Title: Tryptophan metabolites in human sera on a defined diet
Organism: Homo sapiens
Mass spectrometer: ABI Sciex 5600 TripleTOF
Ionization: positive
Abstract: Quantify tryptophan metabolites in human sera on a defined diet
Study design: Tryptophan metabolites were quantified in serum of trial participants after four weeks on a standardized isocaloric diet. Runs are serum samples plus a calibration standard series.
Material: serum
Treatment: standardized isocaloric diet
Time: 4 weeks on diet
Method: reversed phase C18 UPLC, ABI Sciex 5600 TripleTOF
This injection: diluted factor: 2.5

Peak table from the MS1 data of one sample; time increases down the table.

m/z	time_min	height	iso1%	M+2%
143.085	6.17	6.0e2	-	-
223.119	6.17	2.0e2	-	-
158.134	6.17	1.5e2	-	-
97.072	6.17	1.3e2	-	-
228.154	6.17	1.1e2	-	-
158.098	6.17	1.0e2	-	-
221.178	6.17	1.0e2	-	-
184.119	6.17	8.1e1	-	-
108.055	6.17	7.8e1	-	-
129.981	6.17	5.9e1	-	-
125.109	6.21	2.8e2	-	-
218.047	6.21	2.6e2	-	-
75.951	6.21	6.5e1	-	-
184.904	6.21	6.4e1	-	-
139.089	6.25	4.8e2	-	-
313.252	6.25	2.9e2	-	-
227.157	6.25	2.9e2	-	-
258.202	6.25	2.8e2	-	-
186.134	6.25	2.3e2	-	-
121.076	6.25	2.0e2	-	-
126.972	6.25	2.0e2	-	-
234.009	6.25	1.8e2	-	-
203.078	6.25	1.4e2	-	-
275.921	6.25	1.2e2	-	-
99.958	6.25	1.1e2	-	-
188.035	6.25	1.1e2	-	-
143.121	6.25	1.1e2	-	-
158.018	6.25	1.1e2	-	-
147.129	6.25	8.8e1	-	-
186.005	6.25	8.7e1	-	-
131.130	6.25	8.3e1	-	-
96.053	6.25	8.0e1	-	-
127.973	6.25	7.9e1	-	-
253.133	6.25	7.1e1	-	-
79.005	6.25	6.8e1	-	-
154.981	6.25	6.7e1	-	-
100.941	6.25	6.7e1	-	-
131.963	6.25	5.4e1	-	-
139.976	6.25	5.2e1	-	-
163.958	6.25	5.2e1	-	-
377.262	6.29	6.1e2	-	-
171.119	6.29	3.4e2	-	-
372.304	6.29	1.8e2	-	-
56.968	6.29	1.8e2	-	-
227.152	6.29	1.5e2	-	-
235.122	6.29	1.1e2	-	-
172.995	6.29	1.0e2	-	-
197.104	6.29	9.4e1	-	-
143.048	6.29	8.6e1	-	-
163.094	6.29	8.5e1	-	-
82.019	6.29	6.0e1	-	-
111.975	6.29	5.7e1	-	-
217.130	6.33	5.2e2	17	-
301.182	6.33	4.6e2	-	-
358.254	6.33	4.1e2	-	-
261.159	6.33	2.6e2	-	-
94.973	6.33	2.5e2	-	-
355.275	6.33	2.4e2	-	-
127.050	6.33	2.1e2	-	-
281.229	6.33	1.6e2	-	-
199.122	6.33	1.6e2	-	-
138.993	6.33	1.6e2	-	-
126.068	6.33	1.6e2	-	-
125.998	6.33	1.4e2	-	-
277.247	6.33	1.4e2	-	-
171.165	6.33	1.1e2	-	-
182.100	6.33	1.1e2	-	-
178.141	6.33	8.6e1	-	-
113.117	6.33	8.6e1	-	-
112.086	6.33	8.5e1	-	-
211.118	6.33	7.8e1	-	-
212.188	6.36	7.8e2	-	-
175.053	6.36	7.7e2	-	-
226.042	6.36	4.8e2	-	-
260.064	6.36	2.9e2	-	-
209.142	6.36	2.0e2	-	-
171.051	6.36	1.8e2	-	-
113.070	6.36	1.5e2	-	-
142.009	6.36	1.3e2	-	-
137.076	6.36	1.2e2	-	-
191.959	6.36	1.1e2	-	-
155.097	6.36	1.1e2	-	-
283.148	6.36	8.5e1	-	-
110.019	6.36	8.1e1	-	-
138.069	6.36	7.3e1	-	-
116.081	6.36	6.5e1	-	-
85.001	6.36	6.4e1	-	-
83.946	6.36	5.8e1	-	-
130.077	6.40	3.4e2	-	-
265.135	6.40	1.6e2	-	-
210.135	6.40	1.6e2	-	-
237.196	6.40	1.3e2	-	-
351.348	6.40	1.1e2	-	-
179.126	6.44	6.4e2	-	-
133.114	6.44	5.9e2	-	-
151.127	6.44	5.9e2	-	-
215.152	6.44	4.8e2	-	-
327.118	6.44	3.5e2	-	-
188.090	6.44	3.3e2	-	-
161.113	6.44	2.3e2	-	-
